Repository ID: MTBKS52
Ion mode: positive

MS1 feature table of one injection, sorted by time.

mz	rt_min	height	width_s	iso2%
114.081	3.38	1.0e1	4	-
581.142	3.39	1.8e1	5	-
112.011	3.39	8.0e0	4	-
128.948	3.40	3.8e1	6	-
100.502	3.41	9.1e0	3	-
110.014	3.42	1.2e1	5	-
112.953	3.44	1.4e1	4	-
145.929	3.46	1.8e1	5	-
186.953	3.47	2.9e1	8	-
693.081	3.47	1.6e1	2	-
128.951	3.48	4.5e1	6	-
111.019	3.48	2.7e1	22	-
115.963	3.48	1.2e1	10	-
111.979	3.50	1.4e1	10	-
182.973	3.50	8.4e0	5	-
611.152	3.51	2.8e1	4	-
110.018	3.54	1.0e1	5	-
169.974	3.54	9.1e0	8	-
334.032	3.55	4.5e1	3	-
117.088	3.56	2.6e1	2	-
147.038	3.59	9.5e0	3	-
1161.280	3.60	5.9e1	2	-
681.064	3.60	2.3e1	3	-
597.122	3.60	1.9e1	4	-
634.547	3.60	1.4e1	3	-
693.058	3.61	3.1e1	4	-
130.153	3.64	1.1e1	4	-
115.965	3.64	1.0e1	4	-
117.931	3.64	8.1e0	8	-
468.035	3.65	1.0e1	3	-
457.123	3.65	7.1e0	4	-
449.104	3.66	5.0e1	4	-
128.952	3.66	4.2e1	10	-
368.101	3.67	1.3e1	2	-
128.949	3.68	4.6e1	15	-
111.016	3.68	2.7e1	30	-
141.958	3.69	3.4e1	17	-
102.013	3.69	7.1e0	6	-
186.954	3.70	2.9e1	10	-
115.961	3.70	9.6e0	5	-
154.987	3.71	1.1e1	3	-
743.202	3.72	2.0e1	5	-
111.978	3.72	1.5e1	6	-
159.963	3.73	8.1e0	4	-
113.963	3.74	5.4e1	23	-
130.964	3.75	4.8e1	8	-
186.952	3.75	3.5e1	6	-
156.965	3.75	1.2e1	3	-
112.009	3.76	1.6e1	4	-
681.061	3.80	5.5e1	5	-
339.044	3.80	1.4e1	2	-
607.083	3.80	1.3e1	3	-
680.056	3.81	6.5e1	6	-
634.046	3.81	6.0e1	3	-
607.589	3.81	4.9e1	2	-
608.596	3.81	4.1e1	5	-
600.097	3.81	2.1e1	3	-
615.150	3.81	1.9e1	2	-
598.143	3.81	1.8e1	3	-
633.050	3.81	1.2e1	3	-
318.024	3.81	1.9e1	4	-
634.546	3.81	1.5e1	6	-
130.003	3.81	7.1e0	5	-
177.053	3.83	1.3e1	10	-
130.962	3.84	4.1e1	7	-
727.195	3.84	3.2e1	2	-
128.950	3.85	4.9e1	9	-
145.921	3.85	1.0e1	4	-
563.118	3.86	6.0e1	4	-
635.053	3.86	4.4e1	4	-
1216.187	3.86	1.6e1	3	-
156.966	3.86	1.1e1	4	-
579.115	3.86	3.8e1	3	-
225.147	3.87	1.4e1	3	-
341.141	3.88	1.2e1	6	-
115.962	3.91	1.4e1	15	-
158.005	3.91	9.9e0	4	-
102.011	3.91	8.0e0	7	-
110.014	3.92	1.0e1	6	-
209.153	3.92	4.6e1	3	-
627.149	3.93	3.2e1	4	-
442.114	3.93	1.3e1	5	-
710.059	3.94	1.6e1	3	-
515.134	3.95	6.7e1	3	-
110.019	3.96	9.1e0	10	-
100.507	3.96	7.9e0	12	-
640.256	3.97	1.7e1	3	-
145.930	3.97	1.3e1	4	-
179.077	3.97	1.1e1	4	-
159.961	3.97	9.1e0	7	-
156.962	3.97	1.0e1	6	-
149.954	3.97	1.0e1	3	-
130.965	3.98	4.8e1	14	-
113.961	3.99	5.3e1	8	-
355.060	3.99	2.3e1	5	-
435.956	3.99	9.1e0	4	-
169.982	3.99	8.6e0	8	-
186.956	4.00	3.3e1	8	-
596.164	4.01	3.8e1	3	-
171.988	4.01	8.1e0	5	-
